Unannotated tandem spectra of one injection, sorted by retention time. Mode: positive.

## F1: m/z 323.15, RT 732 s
m/z	abundance
205.090	25
235.171	28
241.059	41
249.063	36
258.950	55
261.135	49
263.047	74
265.019	51
269.172	28
277.073	153
278.058	61
279.079	92
287.086	187
288.084	31
291.017	47
295.085	68
305.081	999
306.085	69

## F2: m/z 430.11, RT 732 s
m/z	abundance
242.116	80
284.183	83
302.183	138
352.029	218
367.207	28
370.155	56
383.417	28
384.212	53
385.293	53
386.132	65
387.284	27
393.079	31
394.199	58
395.133	36
411.259	192
412.074	999
413.188	95
420.860	37

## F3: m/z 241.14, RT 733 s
m/z	abundance
120.982	23
137.009	23
163.193	29
164.985	36
177.031	34
181.136	71
183.127	20
195.104	85
196.022	24
197.171	26
199.160	32
205.076	153
208.968	22
212.958	75
223.037	999
224.162	31

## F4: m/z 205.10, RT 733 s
m/z	abundance
93.090	38
106.964	46
121.006	38
124.913	50
127.010	40
133.081	30
135.002	58
145.069	50
147.002	116
148.943	42
159.063	205
161.119	81
163.023	195
168.990	84
177.032	214
186.998	999
187.972	51
190.011	34

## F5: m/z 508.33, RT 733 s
m/z	abundance
380.202	36
434.379	61
446.220	30
448.255	27
463.133	39
464.217	60
472.331	143
473.327	75
476.281	27
490.244	999
491.077	210
499.040	39

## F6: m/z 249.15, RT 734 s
m/z	abundance
171.079	39
175.074	39
177.097	60
185.050	43
187.116	49
189.072	104
191.040	34
193.089	62
201.138	33
203.043	174
205.031	102
205.901	54
206.963	110
213.096	74
219.063	93
220.983	195
231.013	999
232.015	95

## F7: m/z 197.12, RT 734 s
m/z	abundance
83.021	45
94.978	48
107.054	30
108.969	82
110.943	154
121.014	37
125.107	87
127.133	43
135.120	39
137.048	152
139.047	66
151.050	85
153.098	47
155.010	832
160.993	77
169.014	115
179.016	999
179.913	34

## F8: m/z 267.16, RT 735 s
m/z	abundance
165.200	26
179.131	20
183.040	87
193.095	31
196.994	22
203.111	21
207.144	46
211.119	33
221.032	127
222.105	246
223.155	41
225.054	47
231.095	83
239.131	125
249.097	999
250.152	41

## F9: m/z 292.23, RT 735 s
m/z	abundance
159.029	20
218.121	30
219.162	24
230.067	30
230.996	63
232.068	103
246.183	182
247.111	75
248.164	80
249.107	32
249.977	39
256.096	41
260.201	66
264.187	53
274.140	999
275.108	116
277.078	22

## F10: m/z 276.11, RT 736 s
m/z	abundance
136.074	27
188.053	29
190.048	25
202.095	41
203.161	25
204.067	35
205.240	42
215.238	68
216.113	81
220.232	24
230.093	161
232.186	68
233.150	54
234.133	50
248.011	110
257.126	105
258.073	999
259.116	100

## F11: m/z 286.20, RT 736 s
m/z	abundance
212.167	36
214.094	34
222.141	45
225.118	78
226.133	87
227.216	55
240.124	149
241.089	824
242.075	138
243.215	96
244.097	49
250.306	83
251.007	71
254.127	60
256.133	42
258.217	111
268.046	999
269.006	392

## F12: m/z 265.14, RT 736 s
m/z	abundance
177.079	25
180.997	23
191.063	27
195.066	28
201.155	36
203.177	29
205.017	83
207.141	48
209.011	33
219.086	195
220.135	54
221.210	48
223.107	86
229.214	111
233.084	62
237.129	102
247.068	999
248.048	38

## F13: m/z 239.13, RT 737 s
m/z	abundance
124.869	26
132.972	43
151.200	28
155.091	24
161.030	34
165.035	28
174.997	36
179.068	59
183.070	21
193.097	150
194.127	39
195.078	75
196.062	30
203.075	74
211.100	114
221.084	999
222.139	46

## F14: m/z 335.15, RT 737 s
m/z	abundance
211.173	33
247.062	37
255.197	43
256.944	30
271.227	76
273.063	44
275.101	34
276.242	37
289.089	198
290.140	27
291.127	47
293.232	26
299.075	150
303.029	29
307.186	49
316.177	33
317.032	999
318.028	99

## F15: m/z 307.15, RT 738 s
m/z	abundance
205.193	26
215.171	34
225.111	32
229.191	30
233.226	26
243.082	102
245.242	29
246.993	97
249.155	43
261.112	145
262.051	36
262.954	51
265.118	25
271.081	138
279.007	53
288.122	110
289.045	999
290.016	61

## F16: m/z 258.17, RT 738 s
m/z	abundance
75.915	286
123.130	83
147.068	56
158.109	107
165.133	142
183.083	134
187.074	98
196.021	65
198.130	76
199.125	83
211.990	173
213.052	47
214.169	48
223.085	90
230.174	165
231.134	75
240.060	999
240.966	706

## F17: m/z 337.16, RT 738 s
m/z	abundance
257.258	36
259.189	23
273.103	68
275.159	39
277.110	63
283.162	34
291.181	131
292.099	44
292.993	64
294.213	25
295.110	28
301.163	161
305.129	23
309.093	91
310.317	24
318.202	70
319.082	999
320.123	63

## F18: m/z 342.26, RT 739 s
m/z	abundance
123.040	361
140.042	826
185.022	94
249.132	42
279.042	114
282.148	55
289.085	43
296.192	152
297.077	160
298.098	115
298.860	56
306.143	156
307.091	110
310.196	48
314.182	52
315.108	43
324.130	999
325.070	735

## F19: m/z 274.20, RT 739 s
m/z	abundance
126.115	23
206.215	22
214.156	999
216.176	29
228.087	67
229.090	41
230.046	53
230.937	22
232.203	26
242.059	28
246.074	54
256.003	355
257.014	80

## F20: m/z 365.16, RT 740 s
m/z	abundance
273.134	31
287.279	33
300.914	45
303.118	54
305.112	30
311.123	27
318.185	27
319.088	183
320.164	82
321.126	126
322.020	39
328.167	30
329.120	218
333.071	28
337.000	38
346.257	185
347.112	999
348.055	151

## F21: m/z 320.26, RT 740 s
m/z	abundance
180.113	999
260.135	23
274.100	40
276.055	23
302.147	216
303.061	35

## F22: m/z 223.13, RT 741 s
m/z	abundance
135.038	58
144.992	43
149.122	41
152.976	29
159.189	57
161.089	45
163.003	187
164.990	139
166.942	58
177.013	250
179.014	42
181.060	244
187.106	45
191.144	34
195.107	61
204.108	53
205.059	999
205.990	33

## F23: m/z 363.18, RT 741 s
m/z	abundance
139.999	39
234.992	27
285.061	32
299.035	39
301.172	48
303.040	31
316.191	34
317.175	136
318.261	159
319.162	79
320.192	34
326.272	32
327.128	166
333.174	33
335.098	34
344.264	501
345.101	999
346.098	109

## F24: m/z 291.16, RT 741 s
m/z	abundance
189.163	43
203.134	49
217.039	38
227.146	96
229.097	48
231.012	64
232.105	35
233.144	37
245.059	261
246.094	51
247.016	453
249.177	90
255.239	98
259.025	33
263.127	144
272.115	69
273.050	999
274.060	140

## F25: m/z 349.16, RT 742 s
m/z	abundance
257.054	27
267.177	24
269.208	31
275.078	25
285.196	54
287.047	48
288.211	26
289.169	75
295.222	24
303.069	139
304.187	43
305.040	36
306.135	27
313.082	132
321.196	55
330.232	71
331.150	999
332.113	97

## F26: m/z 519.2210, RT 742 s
m/z	abundance
379.298	37
391.258	77
429.359	39
437.094	53
445.076	42
455.054	75
457.365	59
465.253	51
472.224	39
473.143	90
474.131	64
475.213	148
483.201	224
484.034	40
500.260	231
501.146	999
502.128	149
510.459	64

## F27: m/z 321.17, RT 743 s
m/z	abundance
112.008	36
180.137	999
181.181	229
257.045	27
275.092	104
276.118	21
277.063	28
285.048	38
302.268	37
303.059	308
304.190	21

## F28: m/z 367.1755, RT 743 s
m/z	abundance
267.142	22
287.142	31
289.040	27
303.061	45
305.208	53
307.171	39
320.354	42
321.148	132
322.099	66
323.173	49
324.056	25
330.186	33
331.070	171
335.168	35
339.121	24
348.150	164
349.079	999
350.088	97

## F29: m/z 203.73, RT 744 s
m/z	abundance
125.942	401
131.066	72
142.885	117
147.090	294
148.036	58
157.010	201
158.114	174
159.014	109
160.100	116
161.076	298
162.035	127
167.980	312
175.052	547
176.032	317
184.977	683
186.006	999
187.060	97
188.940	60

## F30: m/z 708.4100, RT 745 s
m/z	abundance
482.154	37
579.959	33
628.027	37
646.283	98
649.107	65
654.306	42
655.214	36
663.046	65
664.167	176
664.721	42
672.147	252
673.091	39
673.687	34
676.279	54
678.068	39
690.209	999
691.057	215
699.442	90

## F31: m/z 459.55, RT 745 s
m/z	abundance
332.160	31
377.267	39
396.176	40
397.153	51
399.173	39
413.185	95
414.036	114
415.121	110
415.961	63
416.498	63
423.003	147
423.994	89
427.081	55
428.860	44
441.149	999
442.168	584
450.726	33
451.398	32

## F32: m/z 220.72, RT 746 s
m/z	abundance
137.040	59
148.950	50
151.113	50
159.003	72
160.957	132
165.074	81
173.992	74
175.011	260
176.073	106
177.146	106
178.087	126
179.009	183
192.188	208
192.994	195
202.045	716
203.070	999
203.966	74
206.153	56

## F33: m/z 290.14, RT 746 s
m/z	abundance
109.042	60
150.823	81
169.165	79
177.957	40
200.979	96
203.050	45
228.022	46
230.215	109
234.055	215
244.143	127
245.037	43
246.164	43
248.067	103
258.153	76
262.070	108
271.097	81
272.112	999
272.967	723

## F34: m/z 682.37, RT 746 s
m/z	abundance
440.229	35
471.272	44
546.154	34
600.184	34
620.412	68
633.794	49
637.443	46
638.146	200
646.154	205
646.798	45
647.350	75
650.160	48
663.316	167
664.146	999
665.189	325
666.038	48
672.670	101
673.305	75

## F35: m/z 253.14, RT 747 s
m/z	abundance
165.039	35
174.979	46
179.041	28
189.172	64
191.048	49
193.003	75
194.952	95
197.177	70
207.033	152
208.044	29
209.154	27
210.206	30
211.144	102
217.060	145
225.045	92
234.099	30
235.045	999
236.036	67

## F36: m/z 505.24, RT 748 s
m/z	abundance
215.114	35
377.342	33
378.243	43
416.416	34
425.238	30
434.148	27
442.894	58
445.213	45
459.051	70
460.177	68
461.153	107
462.143	44
469.067	236
469.800	36
486.315	29
487.147	999
488.100	118
496.578	43

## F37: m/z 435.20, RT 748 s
m/z	abundance
317.165	40
337.345	32
371.234	80
373.225	54
374.170	38
375.238	49
381.201	45
389.153	179
390.237	69
391.131	104
392.029	40
399.087	219
406.996	41
416.250	234
417.138	999
418.068	172
425.715	50
426.245	38

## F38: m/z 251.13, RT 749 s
m/z	abundance
89.061	47
156.936	60
166.893	43
173.224	57
175.163	62
177.085	80
187.156	64
189.118	147
191.175	123
195.033	121
205.173	124
207.089	67
209.125	48
215.049	144
223.132	81
232.227	74
233.104	999
234.122	43

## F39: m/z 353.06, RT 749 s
m/z	abundance
189.045	33
206.929	24
219.038	22
275.182	21
289.074	44
293.083	31
306.157	33
307.065	151
308.156	49
309.156	39
316.049	32
317.096	184
320.262	24
321.067	50
325.179	37
334.147	230
335.011	999
336.149	101

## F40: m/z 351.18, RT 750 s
m/z	abundance
223.158	29
269.172	26
273.044	31
287.115	48
289.136	23
291.091	48
305.098	147
306.239	30
307.106	54
309.108	22
315.116	188
323.209	28
332.250	102
333.066	999
334.139	100

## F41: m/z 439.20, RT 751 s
m/z	abundance
357.192	52
359.058	39
375.094	64
377.355	49
379.266	110
393.206	109
394.269	93
395.261	61
396.166	31
402.271	48
403.116	233
407.078	33
407.951	34
411.291	31
412.125	43
420.306	285
421.137	999
422.125	314

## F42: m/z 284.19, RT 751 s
m/z	abundance
171.042	39
188.029	86
200.050	56
224.142	201
227.028	36
238.160	104
239.200	340
240.171	106
242.142	81
248.216	71
249.236	45
252.008	39
256.111	110
257.088	70
266.006	999
267.040	456
269.147	64
275.169	40

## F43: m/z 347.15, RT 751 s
m/z	abundance
255.204	26
268.945	25
273.200	43
283.175	77
285.211	57
287.070	129
288.915	26
293.351	26
301.125	201
302.147	37
303.121	69
311.181	105
315.099	72
317.257	26
319.132	73
328.114	68
329.071	999
330.130	89

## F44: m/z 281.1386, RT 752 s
m/z	abundance
193.166	26
203.141	40
217.013	49
219.034	37
221.013	87
225.056	37
227.117	27
235.004	125
236.103	28
237.053	85
239.146	39
245.072	133
249.033	46
251.029	35
253.071	82
262.124	43
263.066	999
264.064	76

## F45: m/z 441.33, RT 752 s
m/z	abundance
367.386	43
377.097	60
379.181	60
382.067	304
387.068	74
395.143	129
396.171	56
397.211	53
398.107	53
405.004	166
406.129	122
409.065	45
410.019	40
412.858	56
423.084	999
423.985	359
431.850	56
441.327	40

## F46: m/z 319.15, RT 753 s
m/z	abundance
227.061	28
231.075	25
241.046	29
245.254	28
249.035	29
255.156	72
257.292	40
259.074	84
261.137	24
273.169	177
274.046	26
275.152	85
277.046	28
283.057	133
287.051	25
291.030	77
301.097	999
302.055	60

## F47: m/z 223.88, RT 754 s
m/z	abundance
145.055	40
149.056	31
163.020	172
164.075	58
165.113	88
166.973	58
177.002	228
178.091	68
180.042	31
181.004	102
182.031	28
182.836	32
187.061	54
195.136	113
195.978	41
204.991	999
206.037	390
207.148	37

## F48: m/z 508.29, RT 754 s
m/z	abundance
362.247	27
381.068	63
428.175	47
433.847	27
436.252	43
446.124	42
455.184	28
462.094	89
464.153	97
464.946	26
472.169	161
473.119	121
476.240	74
480.262	39
489.491	59
490.088	999
491.017	401
498.998	32

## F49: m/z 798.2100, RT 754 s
m/z	abundance
652.139	48
670.396	64
711.737	64
717.311	49
720.035	52
726.227	48
735.690	74
736.394	74
743.730	68
753.389	95
754.188	107
761.471	137
762.469	221
766.891	45
779.146	74
780.073	999
780.650	181
789.924	50

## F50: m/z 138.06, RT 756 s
m/z	abundance
68.932	55
82.021	48
91.058	37
93.103	60
93.927	38
95.982	999
96.877	254
110.027	375
111.133	32
119.944	433
121.021	79
125.949	24

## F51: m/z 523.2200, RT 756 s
m/z	abundance
321.198	27
361.199	30
405.356	35
458.473	28
459.014	29
461.215	43
464.793	31
469.022	52
477.249	34
479.175	83
487.256	164
488.388	67
492.677	36
495.279	43
504.367	188
505.118	999
506.182	254
514.002	44

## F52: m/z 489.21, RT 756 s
m/z	abundance
328.174	33
374.328	24
407.153	29
417.237	38
425.113	81
427.233	53
435.131	53
443.136	88
444.223	62
445.080	123
452.267	25
453.095	127
461.215	41
470.263	239
471.135	999
472.089	170
480.400	119
480.960	28

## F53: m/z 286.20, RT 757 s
m/z	abundance
197.096	29
201.984	46
212.048	39
215.089	27
223.161	39
226.090	84
227.062	52
228.246	54
240.197	108
241.071	999
242.171	89
250.186	51
250.988	54
254.196	45
258.044	122
265.822	41
268.079	813
269.035	514

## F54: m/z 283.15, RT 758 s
m/z	abundance
134.089	39
177.053	28
209.162	47
211.133	41
219.107	31
221.102	39
223.247	65
224.123	80
237.206	117
238.163	35
239.220	56
241.176	51
247.109	116
251.062	50
255.125	71
264.129	53
265.046	999
266.016	92

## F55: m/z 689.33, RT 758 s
m/z	abundance
332.977	59
543.251	52
555.508	54
561.407	76
600.487	50
627.040	75
629.073	59
635.396	95
643.210	93
645.178	199
652.184	63
653.181	198
653.947	72
656.834	89
670.161	281
671.023	999
672.143	213
679.790	59

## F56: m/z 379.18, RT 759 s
m/z	abundance
299.181	23
315.145	64
317.253	37
319.076	84
325.268	31
332.250	25
333.116	175
334.226	53
335.182	72
337.154	20
343.111	170
347.139	32
351.190	31
360.114	121
361.038	999
362.060	78

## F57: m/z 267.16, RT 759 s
m/z	abundance
161.033	26
179.185	40
187.027	34
193.014	36
203.154	28
205.175	34
206.988	83
209.170	57
211.062	39
221.108	153
223.005	55
225.079	90
231.079	128
235.195	40
239.190	145
249.072	999
250.121	60

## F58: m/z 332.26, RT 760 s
m/z	abundance
123.926	38
138.010	71
152.190	55
164.186	39
166.158	441
171.104	33
204.143	50
206.231	35
245.238	101
260.192	43
286.078	200
287.159	57
288.185	318
296.127	54
297.021	35
304.220	84
314.173	999
315.144	155

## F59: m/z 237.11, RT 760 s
m/z	abundance
109.001	24
153.013	27
159.141	32
163.077	42
172.996	30
177.069	98
179.153	27
180.972	36
191.048	155
192.145	31
193.054	28
195.039	95
201.144	58
205.038	58
206.844	26
209.117	135
219.037	999
220.077	38

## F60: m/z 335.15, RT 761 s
m/z	abundance
229.196	23
235.154	23
257.105	41
271.089	45
273.109	38
275.208	60
277.156	33
281.079	29
289.087	155
290.104	28
291.158	65
299.129	142
303.025	39
305.230	27
307.082	37
316.389	44
317.135	999
318.125	49

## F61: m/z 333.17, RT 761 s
m/z	abundance
166.073	118
167.212	37
231.124	27
245.208	25
269.142	77
271.154	48
273.041	65
275.294	24
279.253	29
287.148	128
288.208	62
289.277	76
297.147	158
301.067	25
305.085	29
314.144	51
315.074	999
316.119	66

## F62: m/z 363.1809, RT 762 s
m/z	abundance
281.100	28
285.247	23
299.154	71
301.161	42
303.189	48
309.216	28
317.099	105
318.168	36
319.050	45
321.082	32
326.345	24
327.186	177
335.249	34
344.199	121
345.080	999
346.113	79
354.331	21

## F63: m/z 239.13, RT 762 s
m/z	abundance
132.967	51
160.963	81
165.055	100
175.096	40
177.156	58
178.994	72
182.960	34
193.040	203
194.040	40
195.136	27
197.033	61
203.078	192
207.019	40
211.011	77
221.042	999
221.911	37

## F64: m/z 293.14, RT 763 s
m/z	abundance
205.136	21
215.061	22
219.173	44
229.133	43
232.024	20
233.074	66
234.013	34
235.012	35
237.039	26
247.133	139
248.066	49
249.027	61
251.088	48
257.016	127
265.091	132
274.155	125
275.154	999
276.118	33

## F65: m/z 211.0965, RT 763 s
m/z	abundance
148.961	999
150.927	46
153.070	45
165.096	26
169.078	114
183.010	39
192.981	227

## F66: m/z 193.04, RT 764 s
m/z	abundance
110.890	26
118.861	119
120.848	66
125.009	38
133.076	132
133.990	30
135.104	40
135.967	22
137.018	49
147.133	141
149.071	46
151.035	195
151.977	154
164.025	54
164.975	152
173.990	68
174.984	999
176.034	57

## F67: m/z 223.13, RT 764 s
m/z	abundance
135.054	28
150.985	31
153.057	55
159.146	32
163.033	189
165.129	45
167.038	25
177.012	185
178.119	29
178.995	52
180.995	107
187.150	35
190.925	25
195.044	88
203.963	34
205.087	999
206.029	57
208.183	26

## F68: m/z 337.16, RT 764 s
m/z	abundance
255.158	26
259.049	33
273.254	59
275.156	24
277.064	57
281.076	21
283.239	30
291.066	161
292.169	38
293.166	35
301.078	160
309.175	48
319.042	999
320.118	61

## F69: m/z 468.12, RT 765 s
m/z	abundance
280.130	199
322.178	214
340.146	999
392.265	45
404.966	68
408.111	63
413.134	59
421.097	69
422.129	123
423.077	122
424.209	81
431.144	106
432.101	155
433.092	130
449.064	602
450.103	863
451.073	307
458.667	48

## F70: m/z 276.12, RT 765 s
m/z	abundance
110.113	56
149.076	46
161.934	45
189.970	48
204.183	34
215.031	30
216.165	44
217.056	41
230.015	186
231.205	87
232.068	111
233.234	56
234.182	96
240.156	70
248.111	101
257.256	33
258.033	999
259.101	174

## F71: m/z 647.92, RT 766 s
m/z	abundance
520.318	87
574.255	57
601.158	76
602.137	100
603.116	198
603.954	82
604.519	62
611.106	266
612.069	211
613.217	80
615.248	68
615.911	70
619.232	72
629.184	999
629.910	398
630.442	720
631.294	89
638.420	133

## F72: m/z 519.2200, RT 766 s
m/z	abundance
391.232	42
421.122	33
455.212	63
457.315	80
458.198	38
459.240	42
465.221	39
473.061	78
474.424	46
475.256	106
476.363	32
483.104	199
487.043	70
500.297	177
501.120	999
502.100	150
510.279	33
510.837	51

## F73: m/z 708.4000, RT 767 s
m/z	abundance
322.366	30
362.090	32
448.428	31
483.103	30
527.954	40
533.732	29
610.316	34
619.628	30
628.378	50
636.391	31
646.382	28
662.442	33
663.673	67
664.496	95
672.090	153
672.980	34
690.204	999
691.158	192

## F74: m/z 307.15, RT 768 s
m/z	abundance
160.986	25
187.104	31
207.138	29
233.203	31
243.167	62
245.199	52
247.103	95
249.155	24
261.159	162
262.189	37
263.063	79
265.175	29
271.035	133
275.056	33
279.210	58
288.130	113
289.044	999
289.973	84

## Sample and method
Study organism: Coral reef sea water
Acquired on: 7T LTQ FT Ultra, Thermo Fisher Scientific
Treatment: off reef seawater
Method: reverse phase LC, positive ESI, FT-ICR
Material: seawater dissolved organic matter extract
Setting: near-shore hard bottom reef
Data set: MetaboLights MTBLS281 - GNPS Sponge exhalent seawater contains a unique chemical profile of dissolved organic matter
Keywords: Coral reef sea water
